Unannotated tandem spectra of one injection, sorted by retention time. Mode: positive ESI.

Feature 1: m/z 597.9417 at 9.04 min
413.3660	50
412.3641	309
411.3611	999
317.1703	362
315.1544	44
284.2648	80
283.2633	361
195.0996	43
183.1007	75
167.1071	36
165.0914	42

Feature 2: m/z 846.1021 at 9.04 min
846.1000	34
843.5873	34
313.2999	38
312.2970	233
311.2936	999
283.2635	43

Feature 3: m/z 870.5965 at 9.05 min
870.5951	399
868.5693	80
868.1100	105
533.3282	55
417.2480	58
377.2159	126
312.2966	344
311.2934	999
287.1792	56
283.2602	168
221.1374	59
203.1261	99
117.0912	63
87.0454	172

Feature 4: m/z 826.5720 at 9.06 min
826.5779	236
823.5823	46
519.4020	66
461.3128	50
377.2155	54
312.2959	284
311.2943	999
291.1621	45
283.2600	127
265.2530	58
210.1171	45
189.0877	77
179.1037	44
124.0861	52

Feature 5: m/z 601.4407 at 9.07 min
601.4402	217
599.4258	40
413.3675	70
412.3645	370
411.3614	934
319.1833	53
318.1750	173
317.1720	999
315.1561	77
283.2640	66

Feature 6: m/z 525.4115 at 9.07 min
525.4113	999
523.5967	13
523.4164	13
523.2541	11
522.5948	36
452.3788	73
451.3736	138
393.3327	43
263.1562	13
251.1271	13
243.1349	77
153.0972	11
119.0863	18
97.0667	11

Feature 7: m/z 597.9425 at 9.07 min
412.3647	294
411.3616	999
317.1714	357
315.1548	41
311.2971	31
284.2668	91
283.2630	367
195.0983	46
184.1068	31
183.1019	36

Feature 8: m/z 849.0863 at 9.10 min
849.0863	355
847.1206	31
846.6046	78
845.5764	31
421.2407	46
377.2170	59
313.3004	37
312.2976	329
311.2952	999
283.2640	33
177.1129	31

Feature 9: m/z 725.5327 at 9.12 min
725.5354	570
723.5151	545
722.4982	383
445.3143	287
311.2953	491
311.2214	366
284.2700	412
283.2656	874
255.1530	516
231.1964	620
227.1999	670
173.1537	999
117.0921	408
115.1124	458

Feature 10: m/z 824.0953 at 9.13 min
313.3021	32
312.2980	251
311.2951	999
283.2621	37

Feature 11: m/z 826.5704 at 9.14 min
826.5732	339
824.5960	38
377.2194	30
313.2993	43
312.2975	270
311.2947	999

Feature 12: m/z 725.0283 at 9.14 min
722.5176	101
469.2950	116
411.3589	78
284.2680	176
283.2632	999
255.2293	108
255.1554	105
231.1976	105
229.2088	97
228.2021	133
227.1998	654
174.1553	79
173.1534	307
115.1134	133

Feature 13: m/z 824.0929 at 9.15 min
312.2981	228
311.2951	999
283.2640	35

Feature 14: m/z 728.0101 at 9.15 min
728.0089	999
726.4861	255
725.5891	119
447.2729	39
445.2621	80
401.2332	38
391.2434	40
387.2679	46
311.2950	42
311.2216	37
283.2657	102
262.2549	45
227.2000	61
173.1533	113

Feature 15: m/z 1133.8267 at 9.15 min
1133.8276	999
1131.8914	29
1130.8722	43
1129.8728	95
327.2879	38
311.2935	52
285.2696	80
284.2667	438
283.2637	783
281.2457	25
255.2322	46
177.1093	26
133.0832	30

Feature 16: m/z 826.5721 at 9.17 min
826.5717	319
824.5892	31
421.2401	36
313.3029	33
312.2972	231
311.2947	999

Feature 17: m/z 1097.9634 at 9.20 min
1097.9586	313
355.0720	253
251.1320	486
239.0954	374
233.1216	260
207.1055	868
189.0959	355
177.1115	563
167.0551	532
163.0789	679
147.0473	919
133.0861	999
119.0529	666
89.0612	589

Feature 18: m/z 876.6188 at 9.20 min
876.6151	83
873.6231	31
377.2163	45
313.2996	55
312.2981	205
311.2948	794
285.2749	35
284.2670	217
283.2632	999
133.0866	53

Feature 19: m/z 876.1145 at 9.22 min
876.1197	79
874.6081	42
873.6319	36
421.2415	42
377.2143	47
333.1852	30
313.3008	36
312.2975	229
311.2940	999
285.2692	44
284.2670	233
283.2628	978
177.1114	44
133.0861	62

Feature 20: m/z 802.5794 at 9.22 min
802.5776	35
421.2375	34
313.3002	39
312.2971	311
311.2945	999
133.0870	30

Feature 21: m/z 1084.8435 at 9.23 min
1084.8427	134
327.2892	35
311.2939	34
284.2667	204
283.2632	999

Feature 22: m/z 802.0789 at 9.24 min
312.2971	244
311.2939	999

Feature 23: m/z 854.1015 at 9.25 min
854.0974	47
851.6244	33
421.2409	42
377.2136	34
312.2971	255
311.2938	999
285.2659	40
284.2658	237
283.2625	921
239.2364	33
133.0859	50

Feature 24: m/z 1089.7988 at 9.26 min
1089.7976	999
1086.8542	104
1085.8468	58
311.2953	47
285.2681	77
284.2661	512
283.2614	893
256.2321	33
255.2306	69
207.1066	41
177.1113	34
147.0480	33
133.0864	50
89.0612	35

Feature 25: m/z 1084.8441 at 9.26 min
1084.8413	102
311.2943	45
284.2655	179
283.2627	999
255.2307	38

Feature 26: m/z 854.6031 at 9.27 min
854.6028	62
377.2124	35
313.3002	35
312.2966	248
311.2938	999
285.2697	31
284.2654	201
283.2626	910
133.0862	37

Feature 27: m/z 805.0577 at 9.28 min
805.0579	353
802.5693	41
313.3007	30
312.2973	274
311.2940	999
283.2621	38

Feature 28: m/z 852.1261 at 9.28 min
377.2129	40
312.2969	180
311.2937	999
284.2646	205
283.2626	984

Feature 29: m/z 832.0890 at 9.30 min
832.0907	32
829.5938	51
421.2392	33
377.2142	46
313.3003	45
312.2974	196
311.2946	999
285.2684	42
284.2667	205
283.2627	763
133.0862	39
89.0604	55

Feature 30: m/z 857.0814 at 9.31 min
857.0808	808
855.1011	50
854.6085	93
854.1028	41
853.6183	45
421.2405	80
377.2128	104
333.1881	45
313.3036	56
312.2972	352
311.2942	999
285.2679	46
284.2657	219
283.2625	846

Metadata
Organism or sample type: Homo sapiens
Mass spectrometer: maXis
Extract: methanol 100%
Method: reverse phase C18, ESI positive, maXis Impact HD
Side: Right
Time: clinic visit
Clinical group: transplant recipients, chronic illness
Treatment: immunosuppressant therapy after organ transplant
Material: face skin swab
Data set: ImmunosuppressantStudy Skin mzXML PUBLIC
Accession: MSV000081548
